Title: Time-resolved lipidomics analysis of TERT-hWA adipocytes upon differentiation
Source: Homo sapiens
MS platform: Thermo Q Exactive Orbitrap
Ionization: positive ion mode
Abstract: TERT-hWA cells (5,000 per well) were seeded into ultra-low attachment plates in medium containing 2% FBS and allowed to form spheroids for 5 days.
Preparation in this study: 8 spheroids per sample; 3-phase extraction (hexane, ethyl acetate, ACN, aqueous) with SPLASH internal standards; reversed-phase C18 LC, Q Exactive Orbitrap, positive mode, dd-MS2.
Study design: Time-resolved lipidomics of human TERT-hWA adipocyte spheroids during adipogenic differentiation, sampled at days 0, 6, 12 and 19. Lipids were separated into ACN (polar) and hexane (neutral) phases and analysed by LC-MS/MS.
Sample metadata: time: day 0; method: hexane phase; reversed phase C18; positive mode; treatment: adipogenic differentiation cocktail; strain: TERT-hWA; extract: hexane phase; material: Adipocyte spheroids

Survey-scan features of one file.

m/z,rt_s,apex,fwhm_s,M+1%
391.2639,1354,7.3e4,21,-
272.2224,1354,6.6e4,37,-
405.2650,1354,6.6e4,21,-
538.8008,1354,6.1e4,359,-
341.2671,1354,5.0e4,16,-
403.2333,1356,2.2e5,649,-
412.8538,1356,2.0e5,711,-
259.2423,1356,2.0e5,16,-
369.3835,1356,1.9e5,13,-
558.8580,1356,1.9e5,981,-
301.2887,1356,1.8e5,13,-
313.2892,1356,1.6e5,13,-
344.8662,1356,1.5e5,1183,-
1025.9897,1356,1.5e5,13,-
273.2580,1356,1.4e5,11,-
429.4094,1356,1.4e5,16,-
548.8293,1356,1.4e5,981,-
270.2796,1356,1.2e5,955,-
453.3987,1356,1.1e5,799,-
462.1472,1356,1.0e5,83,-
675.6306,1356,1.0e5,11,-
351.3305,1356,9.4e4,791,-
317.3055,1356,9.3e4,769,-
391.2584,1356,8.8e4,146,-
377.2692,1356,7.9e4,695,-
536.8038,1356,7.7e4,346,-
341.0937,1356,7.3e4,18,-
391.3111,1356,7.3e4,21,-
495.8345,1356,7.0e4,112,-
439.8727,1356,6.7e4,146,-
613.1836,1356,6.4e4,37,-
466.8755,1356,6.0e4,16,-
480.1587,1356,5.8e4,72,-
271.2272,1356,5.7e4,69,-
563.8223,1356,5.4e4,32,-
594.6026,1356,5.2e4,40,-
658.6523,1359,2.2e5,19,52
490.8702,1359,2.2e5,1160,-
838.7870,1359,2.1e5,21,63
614.8196,1359,2.0e5,1206,-
480.8416,1359,1.6e5,383,-
679.6277,1359,1.6e5,21,-
285.2579,1359,1.4e5,13,-
684.8044,1359,1.2e5,322,-
470.4360,1359,1.1e5,11,-
665.4616,1359,9.6e4,772,-
709.8264,1359,9.3e4,654,-
264.9287,1359,9.1e4,965,-
516.4270,1359,8.1e4,21,-
420.2602,1359,8.0e4,601,-
604.7910,1359,8.0e4,176,-
305.2457,1359,7.1e4,290,-
626.2133,1359,6.8e4,67,-
612.8792,1359,6.5e4,19,-
668.6348,1359,6.2e4,11,-
380.2286,1359,5.9e4,18,-
334.3318,1359,5.8e4,64,-
562.3667,1361,2.1e5,780,-
314.2694,1361,1.9e5,830,-
515.8927,1361,1.8e5,815,-
324.2750,1361,1.8e5,905,-
651.8678,1361,1.1e5,799,-
422.2905,1361,1.1e5,756,-
399.3087,1361,1.1e5,479,-
379.2531,1361,9.2e4,703,-
369.2993,1361,7.7e4,40,-
689.6937,1361,7.1e4,16,-
974.8151,1361,6.5e4,106,-
845.8004,1361,6.0e4,53,-
399.2508,1361,5.5e4,37,-
546.8323,1364,2.2e5,962,-
583.8800,1364,1.6e5,850,-
344.1050,1364,1.2e5,1129,-
896.7991,1364,1.1e5,212,-
616.8166,1364,1.1e5,1278,-
458.3833,1364,9.4e4,16,-
787.8428,1364,8.1e4,186,-
761.2218,1364,6.6e4,239,-
820.7787,1364,6.4e4,189,-
476.4190,1364,6.0e4,40,-
929.8380,1364,6.0e4,11,-
362.2278,1364,6.0e4,38,-
538.1644,1364,5.5e4,125,-
932.8585,1367,8.4e4,32,-
560.4239,1367,7.5e4,711,-
421.8889,1367,6.3e4,75,-
777.8135,1370,7.5e4,298,-
383.3316,1372,1.2e5,72,-
391.1080,1372,8.6e4,388,-
319.2848,1372,5.7e4,24,-
310.9134,1372,5.6e4,67,-
686.4402,1372,5.5e4,37,-
393.2985,1375,2.0e5,46,33
899.7482,1375,1.1e5,16,-
818.7822,1378,9.9e4,941,-
886.7691,1378,7.0e4,192,-
325.2213,1380,6.6e4,66,-
898.7957,1380,5.0e4,16,-
751.5635,1386,5.3e4,21,-
348.2024,1386,5.2e4,29,-
613.1841,1386,4.9e4,32,-
351.1786,1386,4.4e4,21,-
918.8503,1388,9.7e4,21,-
290.1963,1391,5.3e4,32,-
300.1812,1391,5.1e4,16,-
319.2848,1394,5.2e4,13,-
297.2794,1394,5.0e4,40,-
263.0820,1396,1.0e5,523,-
562.5211,1399,5.8e4,107,-
316.2124,1399,5.4e4,29,-
252.0508,1399,5.1e4,24,-
892.8345,1402,1.6e5,21,68
897.7916,1402,6.3e4,13,-
898.7951,1404,7.2e4,21,-
321.2409,1404,5.5e4,104,-
493.4455,1404,4.9e4,21,-
358.2509,1404,4.9e4,37,-
441.2110,1410,5.4e4,29,-
332.9159,1410,4.7e4,21,-
932.8660,1415,1.9e5,26,64
937.8217,1415,6.9e4,21,-
348.2025,1415,4.8e4,19,-
353.2305,1415,4.4e4,34,-
339.1787,1418,5.1e4,45,-
866.8198,1420,8.0e4,40,78
495.8349,1420,5.7e4,21,-
810.7533,1420,4.8e4,13,-
328.2488,1420,4.8e4,37,-
267.2322,1423,4.7e4,42,-
274.1715,1425,5.9e4,220,-
421.8893,1425,4.6e4,80,-
367.2107,1425,4.6e4,32,-
556.9446,1428,5.5e4,101,-
316.2124,1428,4.8e4,29,-
911.8056,1431,2.0e5,19,72
514.8767,1431,5.4e4,37,-
359.8595,1431,5.0e4,27,-
257.1751,1431,4.9e4,32,-
672.7787,1431,4.8e4,56,-
334.3322,1433,4.8e4,16,-
594.6030,1436,5.3e4,80,-
329.2109,1436,4.8e4,13,-
283.1757,1441,4.9e4,40,-
625.8501,1441,4.5e4,32,-
295.1900,1441,4.4e4,16,-
463.1321,1444,5.0e4,58,-
635.8812,1444,4.4e4,24,-
570.4377,1447,1.2e5,244,-
563.8226,1447,5.9e4,69,-
885.7906,1449,1.1e5,16,-
327.3821,1449,6.1e4,99,-
672.5267,1449,5.2e4,42,-
339.1786,1449,5.2e4,27,-
399.1786,1449,5.2e4,32,-
391.3118,1449,4.9e4,24,-
267.2689,1449,4.3e4,35,-
573.8513,1452,1.2e5,378,-
253.1051,1452,6.0e4,172,-
493.4457,1452,5.9e4,35,-
273.1392,1452,5.6e4,45,-
341.0940,1452,5.3e4,37,-
332.9160,1452,5.0e4,74,-
267.2321,1452,4.5e4,27,-
326.2547,1455,5.0e4,45,-
389.1128,1455,4.7e4,19,-
330.2642,1457,6.0e4,21,-
389.2691,1457,5.4e4,48,-
295.9429,1457,4.9e4,13,-
269.0746,1460,7.6e4,464,-
325.2213,1460,6.0e4,48,-
344.0353,1460,5.3e4,106,-
538.1465,1460,4.7e4,19,-
974.8153,1463,5.0e4,29,-
334.2229,1463,4.9e4,24,-
355.2894,1463,4.5e4,27,-
439.8727,1465,4.6e4,16,-
601.4724,1465,4.4e4,27,-
359.2056,1468,7.2e4,181,-
338.2324,1468,6.3e4,181,-
456.2307,1468,6.2e4,157,-
960.8971,1471,6.6e4,11,-
384.3481,1471,5.6e4,96,-
300.2540,1471,4.9e4,43,-
334.3321,1471,4.6e4,19,-
267.2688,1473,5.7e4,32,-
626.2129,1473,5.7e4,61,-
680.8678,1473,5.3e4,32,-
335.1749,1473,4.6e4,37,-
355.2821,1476,5.5e4,90,-
328.2487,1476,4.8e4,24,-
281.2113,1479,4.1e4,27,-
906.8257,1481,6.8e4,96,-
631.8099,1481,5.4e4,53,-
346.0322,1481,5.3e4,93,-
295.1902,1481,5.3e4,32,-
281.1003,1481,4.2e4,24,-
271.0333,1484,9.0e4,236,-
420.9689,1487,9.2e4,513,-
832.2426,1487,5.1e4,48,-
934.8808,1489,6.5e4,16,-
289.1782,1489,4.6e4,32,-
460.3067,1492,6.1e4,183,-
402.3585,1492,5.9e4,175,-
303.9854,1492,4.6e4,19,-
295.9429,1495,4.6e4,32,-
301.1637,1497,5.3e4,146,-
585.4774,1497,5.0e4,56,-
587.5496,1497,5.0e4,16,-
498.4010,1497,4.9e4,24,-
273.1392,1497,4.5e4,32,-
343.1161,1497,4.1e4,24,-
478.9280,1500,5.8e4,16,-
387.1364,1500,5.6e4,50,-
252.0510,1500,5.6e4,93,-
886.7680,1500,5.4e4,48,-
463.1318,1500,5.3e4,29,-
310.9135,1500,5.1e4,26,-
283.1758,1500,5.1e4,42,-
472.4368,1503,4.7e4,21,-
750.5598,1505,9.7e4,588,-
702.5374,1505,6.2e4,175,-
328.2487,1505,5.8e4,24,-
399.1786,1505,5.4e4,34,-
429.3198,1505,5.3e4,176,-
680.8676,1508,6.1e4,37,-
338.3423,1508,5.6e4,45,-
405.2644,1508,5.5e4,45,-
538.1465,1508,5.4e4,108,-
304.2126,1508,5.0e4,90,-
311.2949,1508,4.4e4,29,-
908.8660,1510,1.0e5,21,-
488.9565,1510,7.8e4,545,-
280.1759,1510,4.7e4,37,-
391.2645,1513,4.8e4,42,-
787.8431,1513,4.7e4,29,-
300.1138,1513,4.4e4,26,-
389.2691,1516,6.0e4,34,-
606.7885,1518,5.3e4,11,-
562.5212,1518,5.0e4,42,-
686.4407,1518,4.7e4,24,-
364.1755,1521,4.2e4,26,-
443.3351,1524,9.5e4,727,-
439.8727,1524,5.1e4,90,-
672.5267,1526,5.3e4,85,-
310.2009,1526,4.9e4,16,-
307.3044,1526,4.8e4,26,-
300.1812,1529,6.2e4,231,-
272.2227,1529,5.7e4,40,-
257.1751,1529,5.1e4,29,-
559.5190,1529,5.0e4,18,-
585.4502,1534,5.2e4,40,-
267.2689,1534,4.6e4,37,-
672.7788,1534,4.2e4,13,-
556.9446,1537,6.1e4,69,-
319.2848,1537,5.8e4,122,-
387.1364,1537,5.1e4,21,-
628.1941,1537,5.0e4,13,-
478.9279,1537,4.6e4,18,-
406.2809,1540,5.2e4,26,-
329.2109,1540,5.0e4,24,-
353.1943,1542,5.8e4,114,-
297.2060,1542,4.7e4,48,-
638.6574,1545,7.0e4,342,-
463.1315,1545,5.6e4,16,-
551.5153,1545,4.4e4,32,-
385.2357,1548,7.1e4,244,-
279.1212,1548,6.0e4,218,-
389.2692,1550,5.7e4,26,-
364.1756,1550,4.9e4,21,-
371.8852,1550,4.6e4,37,-
456.2308,1553,5.8e4,18,-
258.2070,1553,5.0e4,29,-
346.0323,1553,4.7e4,32,-
585.4767,1555,5.0e4,32,-
300.2539,1555,4.5e4,32,-
612.8800,1558,9.1e4,247,-
276.1811,1558,6.2e4,223,-
257.1751,1558,5.2e4,18,-
338.3422,1558,5.1e4,24,-
465.3779,1561,1.0e5,849,-
559.5187,1561,5.9e4,48,-
751.5630,1561,5.1e4,77,-
367.2106,1561,4.8e4,58,-
386.2334,1561,4.8e4,32,-
334.3319,1561,4.7e4,37,-
400.2492,1566,5.9e4,69,-
359.2058,1566,4.4e4,21,-
402.3584,1569,5.3e4,42,-
513.3721,1571,1.0e5,276,-
462.1475,1571,7.4e4,167,-
601.4725,1571,5.6e4,66,-
252.0510,1571,5.5e4,37,-
442.2152,1571,4.6e4,29,-
344.0353,1574,5.0e4,90,-
418.2441,1574,4.5e4,37,-
468.8157,1577,8.1e4,703,-
659.5148,1577,5.0e4,11,-
422.3271,1579,1.4e5,1063,-
355.2820,1579,5.6e4,32,-
292.1760,1579,4.7e4,19,-
631.8103,1582,5.4e4,24,-
305.1724,1582,4.5e4,16,-
670.8385,1584,6.1e4,116,-
408.3329,1584,5.1e4,45,-
310.2007,1587,6.4e4,87,-
441.2110,1590,5.1e4,50,-
273.1392,1590,5.0e4,34,-
323.1824,1592,5.1e4,13,-
330.1915,1595,4.9e4,37,-
258.2071,1595,4.8e4,40,-
271.1157,1598,2.1e5,588,-
326.2692,1600,1.1e5,657,-
399.2501,1600,7.5e4,273,-
626.2130,1600,5.9e4,103,-
386.2334,1600,5.3e4,26,-
478.9278,1600,5.0e4,21,-
284.2226,1603,6.0e4,24,-
430.1264,1603,5.0e4,37,-
286.1654,1603,4.8e4,26,-
761.2218,1606,7.1e4,355,-
330.2642,1606,6.2e4,283,-
488.3957,1606,4.3e4,21,-
391.3114,1611,6.2e4,386,-
272.2589,1611,6.1e4,188,-
329.2113,1611,5.4e4,32,-
367.2107,1611,5.4e4,37,-
326.2545,1614,6.7e4,267,-
290.2775,1614,5.7e4,45,-
360.2377,1614,5.5e4,27,-
338.3422,1616,6.4e4,79,-
567.5746,1616,6.0e4,13,-
686.4399,1616,4.5e4,13,-
483.4096,1619,1.7e5,1063,-
407.2798,1619,8.6e4,526,-
330.1703,1619,8.6e4,807,-
551.5151,1619,7.1e4,90,-
538.1461,1619,5.5e4,29,-
374.2178,1619,5.1e4,19,-
405.3007,1619,5.1e4,48,-
418.2444,1619,4.9e4,19,-
688.5226,1619,4.9e4,16,-
334.3318,1619,4.8e4,21,-
299.2585,1622,8.8e4,735,-
402.8250,1622,8.8e4,698,-
286.2381,1622,7.3e4,1250,-
276.2175,1622,6.9e4,585,-
774.2744,1622,6.4e4,392,-
672.5265,1622,6.3e4,77,-
428.1295,1622,5.9e4,29,-
302.1596,1622,5.4e4,27,-
325.2928,1622,5.2e4,35,-
306.2641,1622,4.8e4,27,-
257.1904,1624,1.8e5,607,-
274.8818,1624,1.2e5,706,-
531.4785,1624,1.1e5,424,-
400.8282,1624,8.4e4,698,-
646.4604,1624,7.3e4,556,-
288.2173,1624,7.3e4,485,-
374.3271,1624,7.2e4,559,-
529.4624,1624,6.8e4,71,-
319.2848,1624,6.4e4,145,-
297.2061,1624,6.3e4,24,-
419.3525,1624,6.3e4,90,-
384.3475,1624,6.2e4,233,-
371.1016,1624,6.2e4,58,-
300.2539,1624,5.9e4,53,-
390.8564,1624,5.6e4,16,-
276.2620,1624,4.9e4,40,-
290.1963,1627,6.4e4,304,-
433.3320,1630,1.6e5,687,-
513.4200,1630,1.0e5,761,-
405.2643,1630,6.1e4,143,-
497.3984,1630,5.4e4,61,-
833.2436,1630,5.2e4,21,-
554.1769,1632,1.3e5,785,-
285.1693,1632,7.8e4,585,-
258.1706,1632,6.8e4,601,-
666.6885,1632,6.6e4,206,-
585.4769,1632,6.5e4,114,-
628.1944,1632,5.1e4,40,-
265.2167,1635,2.0e5,714,-
255.2323,1635,1.9e5,939,-
283.1157,1635,1.3e5,583,-
271.1533,1635,1.0e5,891,-
316.1756,1635,8.7e4,812,-
332.8974,1635,8.3e4,180,-
359.8594,1635,7.3e4,331,-
460.3066,1635,6.2e4,138,-
291.1570,1635,5.6e4,29,-
267.2689,1638,6.5e4,61,-
280.1758,1638,6.2e4,35,-
332.8403,1638,6.0e4,138,-
281.2114,1638,5.7e4,21,-
374.2179,1638,5.6e4,18,-
472.4370,1638,5.5e4,61,-
378.2129,1640,1.5e5,708,-
283.1904,1640,8.4e4,777,-
388.8596,1640,7.4e4,209,-
301.1637,1640,6.8e4,423,-
256.1627,1640,6.1e4,50,-
